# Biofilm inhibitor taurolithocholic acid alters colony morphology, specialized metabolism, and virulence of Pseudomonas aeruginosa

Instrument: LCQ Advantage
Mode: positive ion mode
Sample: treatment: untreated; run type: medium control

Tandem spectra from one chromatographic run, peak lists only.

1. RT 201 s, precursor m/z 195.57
119.41:11 / 120.78:12 / 150.74:16 / 162.76:100 / 163.77:91 / 166.62:40 / 176.75:25 / 181.08:60 / 181.71:23 / 192.83:20

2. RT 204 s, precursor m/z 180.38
104.82:31 / 120.79:6 / 122.74:18 / 134.86:13 / 135.66:7 / 147.52:10 / 149.54:4 / 162.87:100 / 165.82:14 / 166.52:4

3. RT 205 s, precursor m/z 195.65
133.47:2 / 134.94:4 / 160.78:2 / 162.71:21 / 163.62:100 / 164.41:5 / 178.95:7 / 180.10:10 / 181.30:37 / 195.39:11

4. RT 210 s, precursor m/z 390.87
112.58:5 / 148.99:100 / 162.97:1 / 165.99:2 / 166.73:44 / 257.63:1 / 259.44:4 / 260.51:11 / 277.95:1 / 278.74:56

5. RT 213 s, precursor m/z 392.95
112.49:7 / 148.92:100 / 149.96:55 / 166.78:46 / 167.65:14 / 260.45:17 / 261.48:14 / 278.52:31 / 279.80:54 / 359.29:8

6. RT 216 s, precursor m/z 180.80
97.72:20 / 104.52:20 / 120.79:26 / 122.91:19 / 148.66:35 / 149.47:31 / 150.47:14 / 162.81:100 / 165.67:27 / 180.75:25

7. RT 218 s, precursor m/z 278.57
148.86:70 / 149.79:13 / 166.74:39 / 170.52:33 / 204.53:100 / 222.92:19 / 249.77:8 / 259.68:15 / 260.84:30 / 271.42:88

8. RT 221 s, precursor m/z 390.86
112.61:5 / 149.03:100 / 166.06:3 / 166.76:52 / 258.54:1 / 260.24:14 / 278.01:4 / 278.75:66 / 297.81:1 / 362.17:3

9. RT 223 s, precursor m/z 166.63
104.96:30 / 105.82:20 / 111.03:10 / 120.86:65 / 133.56:18 / 134.80:35 / 138.78:40 / 148.79:66 / 152.40:100 / 166.96:18

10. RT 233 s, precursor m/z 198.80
83.08:15 / 110.62:8 / 122.89:24 / 153.78:12 / 162.96:8 / 166.66:100 / 179.93:29 / 180.80:81 / 184.34:22 / 198.57:13

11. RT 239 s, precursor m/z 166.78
74.85:9 / 82.03:10 / 104.87:61 / 120.94:12 / 130.75:12 / 131.85:10 / 134.53:54 / 148.54:100 / 151.73:30 / 152.52:89

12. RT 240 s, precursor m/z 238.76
149.08:13 / 154.97:9 / 162.96:100 / 166.60:5 / 202.89:8 / 210.53:5 / 220.79:17 / 221.90:22 / 223.68:11 / 224.85:6

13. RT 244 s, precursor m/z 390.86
111.57:3 / 112.33:2 / 149.01:100 / 166.75:44 / 260.41:10 / 278.72:54 / 346.48:1 / 360.41:2

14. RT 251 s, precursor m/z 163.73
100.36:13 / 104.95:30 / 117.92:19 / 130.71:13 / 131.60:27 / 133.60:21 / 134.85:18 / 145.00:18 / 149.54:100 / 163.97:16

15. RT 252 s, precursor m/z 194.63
99.94:7 / 111.73:7 / 117.29:5 / 161.70:100 / 162.79:10 / 174.81:6 / 176.84:24 / 179.55:87 / 180.52:9 / 194.65:7

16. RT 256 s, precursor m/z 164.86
89.85:10 / 104.88:26 / 117.47:17 / 120.54:8 / 131.59:18 / 132.73:100 / 133.71:25 / 149.55:71 / 150.53:42 / 163.31:20

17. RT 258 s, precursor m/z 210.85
122.88:20 / 148.82:64 / 150.70:30 / 165.01:19 / 177.83:33 / 178.55:17 / 181.62:9 / 192.53:44 / 196.72:100 / 203.32:78

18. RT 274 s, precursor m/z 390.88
112.65:6 / 121.04:2 / 148.97:100 / 166.13:3 / 166.74:39 / 258.17:2 / 260.26:11 / 278.70:64 / 320.79:2 / 344.47:1

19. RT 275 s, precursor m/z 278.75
149.04:33 / 166.81:51 / 204.39:100 / 207.03:18 / 214.70:8 / 216.76:6 / 259.58:5 / 260.72:9 / 263.41:31 / 278.79:10

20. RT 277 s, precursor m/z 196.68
73.23:4 / 105.19:1 / 149.45:6 / 150.86:3 / 163.69:100 / 164.63:5 / 178.56:16 / 180.99:5 / 181.60:40 / 182.56:2

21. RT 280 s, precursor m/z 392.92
149.03:100 / 150.05:67 / 166.80:54 / 167.76:49 / 260.55:11 / 261.68:20 / 278.91:21 / 279.81:87 / 280.75:8 / 383.60:8

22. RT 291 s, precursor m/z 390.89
112.63:7 / 148.39:2 / 149.03:100 / 162.96:3 / 165.87:3 / 166.77:62 / 180.90:2 / 260.37:12 / 276.56:2 / 278.71:67

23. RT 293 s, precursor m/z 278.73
149.05:100 / 166.50:19 / 203.20:14 / 204.58:84 / 234.31:18 / 250.77:14 / 259.52:16 / 260.83:6 / 263.17:13 / 278.75:18

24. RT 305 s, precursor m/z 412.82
244.72:5 / 280.22:4 / 300.81:100 / 305.53:4 / 319.64:4 / 369.73:9 / 396.20:6 / 398.27:3 / 399.52:13 / 413.10:22

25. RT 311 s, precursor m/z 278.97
148.91:85 / 166.79:50 / 204.62:100 / 231.80:15 / 237.04:12 / 250.36:24 / 256.09:48 / 261.04:8 / 264.44:8 / 272.59:13

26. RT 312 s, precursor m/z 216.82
132.79:9 / 136.56:9 / 149.56:15 / 159.16:12 / 159.92:7 / 170.82:15 / 181.92:13 / 184.87:16 / 198.63:100 / 201.63:18

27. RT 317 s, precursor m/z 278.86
149.06:16 / 166.88:45 / 203.56:34 / 204.66:100 / 222.88:7 / 233.92:8 / 234.95:11 / 263.46:9 / 264.09:12 / 264.73:10

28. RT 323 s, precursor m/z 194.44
138.97:17 / 140.73:4 / 161.65:48 / 165.54:11 / 166.67:22 / 175.94:8 / 176.85:25 / 178.09:12 / 179.45:100

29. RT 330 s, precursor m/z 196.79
104.69:3 / 122.54:8 / 142.23:9 / 161.08:8 / 163.71:100 / 164.83:9 / 179.08:14 / 180.83:8 / 181.54:54 / 196.96:6

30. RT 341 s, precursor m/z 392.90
148.94:100 / 149.96:43 / 166.71:54 / 167.66:12 / 260.36:14 / 261.37:27 / 264.76:8 / 278.77:29 / 279.77:55 / 370.13:8
